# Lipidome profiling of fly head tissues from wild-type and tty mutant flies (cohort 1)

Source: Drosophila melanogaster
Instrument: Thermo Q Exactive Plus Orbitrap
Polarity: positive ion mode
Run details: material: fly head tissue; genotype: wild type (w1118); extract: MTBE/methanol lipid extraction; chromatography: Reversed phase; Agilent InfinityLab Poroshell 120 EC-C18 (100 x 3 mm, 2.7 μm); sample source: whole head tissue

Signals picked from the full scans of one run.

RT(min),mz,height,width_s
20.35,482.172,9.2e4,16
20.35,632.225,5.2e4,16
20.36,422.151,9.0e4,16
20.36,452.161,8.6e4,13
20.36,542.193,8.3e4,15
20.36,602.214,6.1e4,15
20.37,512.183,8.8e4,13
20.39,309.204,6.5e4,274
20.41,392.140,8.8e4,16
20.41,362.129,7.8e4,17
20.42,332.119,7.7e4,15
20.78,454.867,5.6e4,272
20.91,384.207,2.7e5,288
20.92,452.870,6.7e4,273
21.00,858.901,8.0e4,12
21.01,441.298,9.9e4,273
21.07,464.374,6.6e4,280
21.22,360.324,1.1e5,271
21.38,511.077,2.1e5,222
21.46,405.186,5.4e4,224
21.50,307.100,8.8e4,279
21.51,413.266,1.2e5,277
21.54,392.264,5.6e4,284
21.57,388.212,1.1e5,282
21.58,743.419,8.1e4,222
21.62,465.207,5.9e4,229
21.62,353.266,5.4e4,267
21.63,469.030,7.4e4,202
21.65,345.125,5.0e4,110
21.68,451.019,2.6e5,234
21.81,381.298,6.2e4,264
21.91,366.139,6.8e4,260
22.07,331.209,7.4e4,212
22.09,516.209,1.1e5,16
22.12,313.235,5.1e4,184
22.19,354.140,7.8e4,15
22.19,338.108,5.8e4,269
22.19,365.136,2.9e5,275
22.22,337.105,2.8e5,276
22.23,399.179,3.8e5,12
22.24,365.106,8.3e4,15
22.24,381.111,5.6e4,14
22.25,433.005,2.1e5,9
22.25,744.556,1.3e5,24
22.26,351.002,2.6e5,11
22.26,515.009,1.2e5,9
22.26,742.540,8.6e4,28
22.26,730.576,1.1e5,23
22.26,728.560,7.8e4,25
22.27,301.142,1.7e5,29
22.27,718.540,1.3e5,23
22.27,411.011,7.3e4,15
22.27,810.528,7.0e4,9
22.27,790.562,6.9e4,23
22.27,740.524,6.3e4,27
22.28,329.007,1.9e5,20
22.28,353.079,5.2e4,14
22.30,590.995,7.2e4,7
22.31,426.989,3.2e5,9
22.31,508.992,1.6e5,8
22.38,360.959,1.2e5,14
22.38,584.978,8.7e4,11
22.38,486.997,7.6e4,12
22.39,786.530,1.7e5,24
22.39,784.514,9.5e4,26
22.41,502.975,2.8e5,12
22.41,789.549,1.2e5,24
22.41,716.524,1.0e5,31
22.44,660.964,7.3e4,13
22.45,788.545,2.5e5,25
22.45,404.994,2.0e5,14
22.45,787.533,7.9e4,24
22.45,341.001,7.7e4,20
22.45,562.983,8.0e4,13
22.46,322.990,4.2e5,23
22.46,782.498,6.9e4,27
22.46,438.944,6.0e4,17
22.47,578.961,2.6e5,20
22.49,436.945,1.0e5,17
22.50,480.980,2.2e5,21
22.52,456.943,1.4e5,35
22.52,399.026,7.6e4,21
22.52,303.042,6.7e4,29
22.53,736.950,7.3e4,19
22.54,345.125,5.5e4,23
22.55,638.969,8.3e4,19
22.56,356.979,1.6e5,34
22.57,440.965,6.8e4,23
22.58,654.947,2.4e5,29
22.58,319.055,1.6e5,31
22.58,614.932,6.6e4,34
22.58,340.964,5.1e4,28
22.58,339.971,2.1e5,37
22.58,342.961,1.1e5,33
22.59,319.018,7.5e4,33
22.59,500.950,5.8e4,29
22.62,361.102,1.1e5,27
22.62,459.034,8.5e4,22
22.63,301.045,4.4e5,27
22.63,416.987,1.0e5,27
22.63,358.936,7.5e4,31
22.63,321.015,6.7e4,38
22.63,417.962,5.7e4,24
22.64,356.941,1.8e5,35
22.64,730.933,1.8e5,35
22.64,514.930,7.9e4,29
22.64,556.966,1.9e5,26
22.64,516.952,5.8e4,29
22.65,398.977,3.1e5,27
22.65,418.947,1.2e5,39
22.65,318.026,1.2e5,36
22.65,377.080,1.1e5,33
22.65,358.962,7.8e4,30
22.65,590.917,7.3e4,35
22.65,714.955,6.7e4,22
22.66,515.928,7.6e4,36
22.69,532.929,1.4e5,42
22.70,475.012,2.5e5,34
22.70,573.947,1.0e5,36
22.70,576.937,7.2e4,29
22.70,416.950,5.5e4,33
22.70,591.914,8.1e4,40
22.70,336.991,7.1e4,38
22.74,432.927,1.2e5,34
22.75,690.918,6.0e4,38
